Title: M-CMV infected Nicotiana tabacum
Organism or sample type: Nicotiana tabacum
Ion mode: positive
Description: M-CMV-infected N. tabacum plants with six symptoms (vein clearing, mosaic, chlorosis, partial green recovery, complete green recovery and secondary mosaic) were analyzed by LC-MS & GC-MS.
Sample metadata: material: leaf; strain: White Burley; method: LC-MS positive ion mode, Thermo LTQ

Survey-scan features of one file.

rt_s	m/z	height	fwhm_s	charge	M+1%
346	946.6	4.8e4	2	1	75
346	948.9	4.7e4	3	1	62
346	771.7	4.7e4	2	-	-
346	614.5	4.3e4	3	1	51
346	880.8	3.6e4	11	-	-
346	227.1	2.9e4	29	-	-
346	589.7	2.6e4	2	-	-
346	998.9	2.3e4	3	1	40
346	875.9	2.3e4	5	-	-
346	944.9	2.2e4	6	-	-
346	918.0	2.0e4	12	-	-
346	796.0	1.9e4	7	-	-
346	975.0	1.9e4	6	-	-
346	807.7	1.8e4	9	-	-
346	624.8	1.7e4	2	-	-
346	760.1	1.7e4	6	-	-
346	837.0	1.6e4	3	1	55
346	822.4	1.6e4	4	-	-
346	621.0	1.5e4	6	-	-
346	583.7	1.5e4	4	-	-
346	768.5	1.4e4	2	-	-
346	688.6	1.3e4	3	-	-
346	481.4	1.2e4	2	-	-
346	433.3	1.2e4	2	-	-
346	657.8	1.1e4	6	-	-
346	972.5	1.1e4	9	-	-
346	380.5	1.1e4	4	-	-
346	689.6	1.0e4	7	-	-
346	579.9	1.0e4	5	-	-
346	855.1	1.0e4	6	-	-
346	651.8	1.0e4	4	-	-
346	740.4	9.9e3	3	-	-
346	729.6	9.6e3	3	-	-
346	928.8	9.5e3	5	-	-
346	316.3	8.6e3	8	-	-
347	979.9	3.9e4	5	1	44
347	617.8	3.5e4	6	1	60
347	947.0	2.7e4	3	-	-
347	920.1	2.5e4	3	1	88
347	882.6	2.4e4	4	-	-
